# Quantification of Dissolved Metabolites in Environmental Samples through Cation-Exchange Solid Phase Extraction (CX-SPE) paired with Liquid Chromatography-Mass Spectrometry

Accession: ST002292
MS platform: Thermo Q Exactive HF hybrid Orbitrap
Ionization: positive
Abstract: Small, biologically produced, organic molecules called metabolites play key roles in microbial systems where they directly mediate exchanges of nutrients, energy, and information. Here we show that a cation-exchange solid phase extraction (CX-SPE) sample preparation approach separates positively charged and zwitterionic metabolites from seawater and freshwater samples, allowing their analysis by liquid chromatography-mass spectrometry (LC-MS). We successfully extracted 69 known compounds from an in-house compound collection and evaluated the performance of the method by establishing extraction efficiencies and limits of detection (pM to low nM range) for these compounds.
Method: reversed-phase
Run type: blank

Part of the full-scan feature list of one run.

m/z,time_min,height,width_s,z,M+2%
156.966,1.01,1.9e5,6,-,-
515.893,1.01,1.9e5,8,-,-
388.913,1.01,1.8e5,5,-,-
139.075,1.01,1.8e5,5,-,-
425.962,1.01,1.5e5,9,-,-
170.961,1.01,1.5e5,5,-,-
125.038,1.01,1.4e5,2,-,-
464.922,1.01,1.3e5,4,-,-
272.998,1.01,1.3e5,12,-,-
148.039,1.01,1.2e5,5,-,-
241.886,1.01,1.0e5,4,-,-
279.910,1.01,1.6e5,6,-,-
139.050,1.02,3.0e5,2,-,-
126.990,1.02,2.4e5,17,-,-
380.594,1.02,2.0e5,2,-,-
321.942,1.02,9.7e4,2,-,-
121.040,1.02,3.9e5,2,-,-
149.023,1.02,1.9e5,17,-,-
251.934,1.02,1.4e5,4,-,-
208.040,1.03,3.4e5,13,-,-
238.144,1.03,2.9e5,2,-,-
183.000,1.03,2.5e5,10,-,-
111.969,1.03,2.1e5,65,-,-
145.097,1.03,2.0e5,2,-,-
388.925,1.03,1.6e5,4,-,-
180.990,1.03,1.2e5,4,-,-
332.054,1.03,1.0e5,1,-,-
209.994,1.04,1.9e5,5,-,-
416.920,1.04,1.6e5,8,-,-
141.051,1.04,1.5e5,7,-,-
325.963,1.04,1.5e5,2,-,-
111.081,1.04,1.3e5,3,-,-
273.089,1.04,5.3e5,2,-,-
370.914,1.04,1.5e5,2,-,-
119.040,1.04,1.3e5,3,-,-
189.045,1.04,1.2e5,3,-,-
147.990,1.04,1.0e5,3,-,-
112.076,1.04,9.6e4,2,-,-
187.018,1.05,2.4e5,5,-,-
186.149,1.05,2.4e5,2,-,-
320.998,1.05,1.8e5,2,-,-
172.032,1.05,1.6e5,19,-,-
259.033,1.05,1.5e5,48,-,-
165.034,1.05,1.2e5,5,-,-
157.857,1.05,1.1e5,4,-,-
122.547,1.05,3.4e5,3,-,-
233.024,1.05,2.1e5,6,-,-
260.464,1.05,1.8e5,3,-,-
199.997,1.05,1.6e5,3,-,-
436.926,1.05,1.6e5,25,-,-
168.967,1.05,1.4e5,16,-,-
179.050,1.05,1.3e5,2,-,-
285.970,1.05,1.0e5,3,-,-
99.045,1.06,3.3e5,3,-,-
293.003,1.06,2.6e5,3,-,-
161.039,1.06,2.6e5,2,-,-
179.030,1.06,2.5e5,2,-,-
129.091,1.06,1.7e5,4,-,-
115.076,1.06,1.5e5,2,-,-
153.033,1.06,1.2e5,3,-,-
223.039,1.06,2.5e5,4,-,-
196.028,1.06,1.9e5,2,-,-
265.008,1.06,1.9e5,5,-,-
255.011,1.06,1.9e5,17,-,-
342.443,1.06,1.5e5,2,-,-
126.998,1.06,1.0e5,4,-,-
95.061,1.07,5.9e5,3,-,-
133.086,1.07,4.3e5,2,-,-
152.071,1.07,2.5e5,2,-,-
207.008,1.07,2.4e5,3,-,-
146.154,1.07,2.4e5,3,-,-
104.031,1.07,1.6e5,7,-,-
200.027,1.07,1.4e5,8,-,-
349.073,1.07,1.3e5,5,-,-
223.508,1.07,3.2e5,2,-,-
279.075,1.07,3.0e5,2,-,-
177.112,1.07,2.6e5,2,-,-
137.552,1.07,2.4e5,2,-,-
349.944,1.07,2.0e5,6,-,-
265.055,1.08,5.3e5,2,-,-
126.042,1.08,5.2e5,2,-,-
422.993,1.08,3.6e5,2,-,-
191.055,1.08,3.3e5,2,-,-
267.495,1.08,3.3e5,2,-,-
230.024,1.08,3.3e5,2,-,-
113.065,1.08,3.2e5,2,-,-
114.049,1.08,3.1e5,2,-,-
296.995,1.08,3.0e5,2,-,-
404.137,1.08,2.9e5,2,-,-
228.060,1.08,2.9e5,2,-,-
394.998,1.08,2.6e5,2,-,-
114.534,1.08,2.5e5,2,-,-
303.112,1.08,2.3e5,1,-,-
326.987,1.08,2.0e5,2,-,-
253.498,1.08,2.0e5,2,-,-
212.000,1.08,2.0e5,2,-,-
104.018,1.08,1.7e5,9,-,-
199.181,1.08,5.5e5,2,-,-
288.071,1.08,5.2e5,2,-,-
252.044,1.08,4.3e5,2,-,-
233.038,1.08,3.2e5,2,-,-
245.026,1.08,2.7e5,2,-,-
231.075,1.08,2.6e5,2,-,-
205.065,1.08,2.5e5,5,-,-
233.079,1.08,2.3e5,2,-,-
226.129,1.08,2.3e5,2,-,-
579.926,1.08,2.3e5,2,-,-
204.519,1.08,2.2e5,2,-,-
289.013,1.08,2.2e5,1,-,-
281.025,1.08,2.1e5,2,-,-
262.503,1.08,2.0e5,2,-,-
255.987,1.08,1.8e5,2,-,-
381.024,1.08,1.8e5,2,-,-
216.027,1.08,1.7e5,2,-,-
116.107,1.08,1.3e5,20,-,-
152.017,1.08,1.2e5,5,-,-
123.539,1.09,3.0e5,2,-,-
132.073,1.09,2.8e5,2,-,-
215.028,1.09,2.7e5,2,-,-
157.084,1.09,2.4e5,4,-,-
254.160,1.09,2.4e5,3,-,-
306.490,1.09,1.7e5,2,-,-
227.031,1.09,1.6e5,2,-,-
141.051,1.09,1.4e5,10,-,-
345.086,1.09,1.4e5,4,-,-
233.060,1.09,5.2e5,2,-,-
218.516,1.09,3.7e5,2,-,-
117.042,1.09,1.8e5,9,-,-
272.171,1.09,1.3e5,1,-,-
115.076,1.09,1.1e5,2,-,-
102.536,1.10,3.6e5,11,-,-
203.013,1.10,1.9e5,5,-,-
100.510,1.10,1.5e5,5,-,-
258.938,1.10,1.5e5,15,-,-
259.116,1.10,1.4e5,3,-,-
202.948,1.10,1.1e5,2,-,-
222.527,1.10,3.6e5,7,-,-
156.987,1.10,2.6e5,2,-,-
129.979,1.10,2.3e5,25,-,-
149.016,1.10,2.2e5,13,-,-
139.982,1.10,2.2e5,54,-,-
245.977,1.10,2.1e5,3,-,-
139.987,1.10,2.0e5,25,-,-
277.329,1.10,1.4e5,6,-,-
116.071,1.11,3.8e5,3,-,-
144.138,1.11,2.2e5,2,-,-
121.030,1.11,1.3e5,5,-,-
229.073,1.11,1.1e5,5,-,-
136.076,1.11,2.5e5,4,-,-
169.977,1.11,2.2e5,17,-,-
325.963,1.11,1.8e5,7,-,-
194.508,1.11,1.7e5,3,-,-
371.262,1.11,1.7e5,3,-,-
444.915,1.11,1.6e5,13,-,-
177.011,1.11,1.6e5,5,-,-
173.130,1.12,4.5e5,2,-,-
236.128,1.12,2.8e5,4,-,-
190.482,1.12,2.1e5,4,-,-
139.029,1.12,1.8e5,13,-,-
244.949,1.12,1.7e5,11,-,-
139.076,1.12,1.3e5,40,-,-
200.014,1.12,1.3e5,12,-,-
109.092,1.12,1.2e5,2,-,-
125.096,1.12,1.2e5,2,-,-
164.107,1.12,9.8e4,2,-,-
127.125,1.12,4.1e5,2,-,-
331.598,1.12,2.3e5,9,-,-
505.887,1.12,1.9e5,6,-,-
221.024,1.12,1.8e5,8,-,-
480.892,1.12,1.4e5,15,-,-
164.030,1.12,1.2e5,2,-,-
204.027,1.12,1.2e5,3,-,-
572.876,1.12,1.2e5,5,-,-
272.944,1.13,2.8e5,7,-,-
310.434,1.13,1.5e5,6,-,-
290.922,1.13,1.2e5,3,-,-
239.951,1.13,1.2e5,6,-,-
454.893,1.13,1.2e5,4,-,-
532.902,1.13,2.2e5,6,-,-
166.086,1.13,2.2e5,3,-,-
323.926,1.13,1.9e5,4,-,-
158.107,1.13,1.8e5,10,-,-
120.093,1.13,1.5e5,8,-,-
125.060,1.13,1.3e5,8,-,-
378.948,1.13,1.3e5,3,-,-
123.023,1.13,1.3e5,8,-,-
353.958,1.13,1.2e5,3,-,-
269.881,1.13,1.1e5,3,-,-
218.060,1.13,1.0e5,2,-,-
157.898,1.14,2.6e5,5,-,-
535.405,1.14,2.5e5,5,-,-
119.955,1.14,2.2e5,8,-,-
391.285,1.14,1.8e5,6,-,-
156.966,1.14,1.7e5,9,-,-
142.950,1.14,1.6e5,5,-,-
254.946,1.14,1.5e5,4,-,-
100.025,1.14,1.5e5,21,-,-
232.896,1.14,1.4e5,7,-,-
129.930,1.14,1.3e5,5,-,-
143.129,1.14,1.2e5,3,-,-
